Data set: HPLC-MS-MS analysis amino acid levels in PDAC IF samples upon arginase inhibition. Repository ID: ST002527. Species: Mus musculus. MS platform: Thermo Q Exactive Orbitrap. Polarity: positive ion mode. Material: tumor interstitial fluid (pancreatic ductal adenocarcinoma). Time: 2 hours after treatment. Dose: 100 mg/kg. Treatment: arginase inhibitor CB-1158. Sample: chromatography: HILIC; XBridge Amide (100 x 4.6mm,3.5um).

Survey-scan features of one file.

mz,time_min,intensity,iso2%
458.3141,3.26,8.8e4,-
371.3148,3.26,4.9e4,-
391.2837,3.28,4.3e5,-
463.3310,3.28,3.7e5,-
421.2841,3.28,3.5e5,-
366.3726,3.28,2.7e5,-
422.2885,3.28,1.7e5,-
488.3241,3.28,1.6e5,-
419.3147,3.28,1.4e5,-
480.1562,3.28,1.4e5,-
371.1006,3.28,1.1e5,-
474.3081,3.28,7.5e4,-
337.2732,3.28,7.3e4,-
463.1294,3.28,7.1e4,-
430.2820,3.28,6.2e4,-
464.3130,3.28,6.0e4,-
490.3440,3.28,5.5e4,-
486.4510,3.28,5.4e4,-
464.1435,3.28,5.3e4,-
445.1192,3.28,4.0e4,-
495.4042,3.28,4.0e4,-
445.9700,3.28,3.4e4,-
496.3749,3.28,3.3e4,-
403.2316,3.30,3.4e5,-
416.2668,3.30,2.8e5,-
369.3509,3.30,1.9e5,-
488.3934,3.30,9.7e4,-
457.2836,3.30,9.2e4,-
172.1152,3.30,7.4e4,-
441.1875,3.30,6.0e4,-
319.2836,3.30,5.2e4,-
420.3312,3.30,4.7e4,-
436.2812,3.30,4.6e4,-
367.3353,3.30,4.1e4,-
198.1850,3.33,8.7e5,-
173.1323,3.33,7.8e5,-
191.1427,3.33,6.2e5,-
209.1771,3.33,6.1e5,-
163.1479,3.33,5.1e5,-
279.1586,3.33,5.0e5,-
272.2217,3.33,4.0e5,-
365.2213,3.33,1.5e5,-
83.0629,3.33,9.6e4,-
147.1166,3.33,8.8e4,-
156.1381,3.33,6.2e4,-
386.3258,3.35,7.2e5,-
444.3788,3.35,6.3e5,102
408.3075,3.35,5.6e5,-
208.1693,3.35,5.1e5,-
245.1744,3.35,3.8e5,-
181.1584,3.35,3.5e5,-
227.1638,3.35,3.2e5,-
460.2930,3.35,2.9e5,-
355.3677,3.35,2.6e5,-
149.0231,3.35,2.0e5,-
149.1323,3.35,1.8e5,-
360.1801,3.35,1.6e5,-
378.3580,3.35,1.6e5,-
237.1846,3.35,1.5e5,-
199.1928,3.35,1.5e5,-
238.2162,3.35,1.4e5,-
95.0854,3.35,1.4e5,-
229.1796,3.35,1.3e5,-
343.1536,3.35,1.2e5,-
340.3569,3.35,1.1e5,-
128.1068,3.35,1.0e5,-
266.2112,3.35,9.2e4,-
257.2302,3.35,8.2e4,-
230.2023,3.35,7.9e4,-
455.2530,3.35,7.8e4,-
340.3205,3.35,7.6e4,-
109.1010,3.35,7.5e4,-
474.3780,3.35,7.3e4,-
297.0819,3.35,6.9e4,-
192.1507,3.35,6.3e4,-
284.2216,3.35,5.8e4,-
480.2496,3.35,5.6e4,-
485.2888,3.35,5.0e4,-
240.1955,3.35,4.2e4,-
457.3029,3.38,6.1e5,70
407.1376,3.38,3.5e5,-
81.9877,3.38,3.1e5,-
390.2771,3.38,2.9e5,-
450.3071,3.38,2.0e5,-
457.2446,3.38,1.9e5,-
267.2679,3.38,1.6e5,-
391.1636,3.38,1.6e5,-
460.2322,3.38,1.4e5,-
467.3125,3.38,1.3e5,-
131.0854,3.38,1.2e5,-
411.3463,3.38,1.1e5,-
170.1537,3.38,1.1e5,-
422.1853,3.38,1.0e5,-
481.2219,3.38,1.0e5,-
448.3624,3.38,1.0e5,-
403.3519,3.38,8.3e4,-
441.7867,3.38,7.8e4,-
381.2968,3.40,8.4e5,-
422.3102,3.40,7.2e5,-
369.1819,3.40,5.0e5,-
409.2798,3.40,4.9e5,-
427.2348,3.40,4.5e5,-
422.3832,3.40,4.4e5,-
487.3385,3.40,3.8e5,-
392.2538,3.40,3.4e5,-
443.2397,3.40,3.2e5,-
494.2059,3.40,3.2e5,-
346.3311,3.40,3.1e5,-
410.3732,3.40,2.7e5,-
392.2914,3.40,2.4e5,-
383.3151,3.40,2.3e5,-
439.2809,3.40,2.2e5,-
330.1460,3.40,2.1e5,-
443.3123,3.40,1.9e5,-
421.3161,3.40,1.7e5,-
430.2087,3.40,1.7e5,-
452.3363,3.40,1.7e5,-
334.3099,3.40,1.7e5,-
393.5731,3.40,1.2e5,-
339.1359,3.40,1.2e5,-
129.0544,3.40,1.1e5,-
355.1098,3.40,1.1e5,-
106.0861,3.40,1.0e5,-
437.1498,3.40,9.9e4,-
341.3043,3.42,7.6e5,-
122.0810,3.42,6.8e5,-
452.3942,3.42,6.7e5,-
466.4090,3.42,6.2e5,-
368.3154,3.42,4.7e5,-
119.0808,3.42,3.9e5,-
496.4197,3.42,3.9e5,-
473.3220,3.42,3.4e5,-
176.1067,3.42,3.0e5,-
98.3200,3.42,2.7e5,-
413.1949,3.42,2.7e5,-
471.3651,3.42,2.7e5,-
401.3252,3.42,2.6e5,-
340.0842,3.42,2.5e5,-
478.3734,3.42,2.5e5,-
443.3326,3.42,2.5e5,-
326.3047,3.42,2.1e5,-
379.2372,3.42,1.8e5,-
350.3261,3.42,1.7e5,-
135.0750,3.42,1.7e5,-
430.2220,3.42,1.7e5,-
487.3586,3.42,1.6e5,-
277.1068,3.42,1.5e5,-
262.2010,3.42,1.5e5,-
458.3473,3.42,1.4e5,-
369.1250,3.42,1.3e5,-
243.1012,3.42,1.3e5,-
229.1432,3.42,1.3e5,-
374.3252,3.42,1.2e5,-
103.5523,3.42,1.2e5,-
332.1487,3.42,1.1e5,-
458.2510,3.42,9.7e4,-
236.2216,3.42,9.4e4,-
375.2068,3.42,9.3e4,-
108.5765,3.42,8.9e4,-
482.4039,3.44,8.8e5,-
438.3779,3.44,8.6e5,-
331.2837,3.44,7.5e5,-
474.4141,3.44,6.7e5,-
424.3625,3.44,6.7e5,-
370.3309,3.44,5.7e5,-
468.3889,3.44,5.3e5,-
489.3173,3.44,5.1e5,-
299.2576,3.44,4.9e5,-
103.8014,3.44,4.6e5,-
394.3523,3.44,4.1e5,-
380.3366,3.44,3.8e5,-
421.2318,3.44,3.4e5,-
198.0523,3.44,3.2e5,-
445.2916,3.44,3.0e5,-
146.9801,3.44,3.0e5,-
339.2885,3.44,2.7e5,-
412.3893,3.44,2.5e5,-
366.2996,3.44,2.4e5,-
414.9028,3.44,2.1e5,-
388.3415,3.44,2.0e5,-
476.3208,3.44,2.0e5,-
429.3182,3.44,2.0e5,-
364.3415,3.44,2.0e5,-
336.3101,3.44,1.9e5,-
165.0756,3.44,1.8e5,-
415.5273,3.44,1.7e5,-
313.2731,3.44,1.7e5,-
407.3004,3.44,1.6e5,-
280.1619,3.44,1.6e5,-
432.5720,3.44,1.4e5,-
127.0389,3.44,1.4e5,-
457.3489,3.44,1.4e5,-
104.0522,3.44,1.4e5,-
467.1818,3.44,1.1e5,-
219.1951,3.44,9.9e4,-
328.3202,3.44,9.6e4,-
381.3137,3.44,9.0e4,-
400.3780,3.47,5.2e5,-
108.0579,3.47,4.5e5,-
118.0650,3.47,3.8e5,-
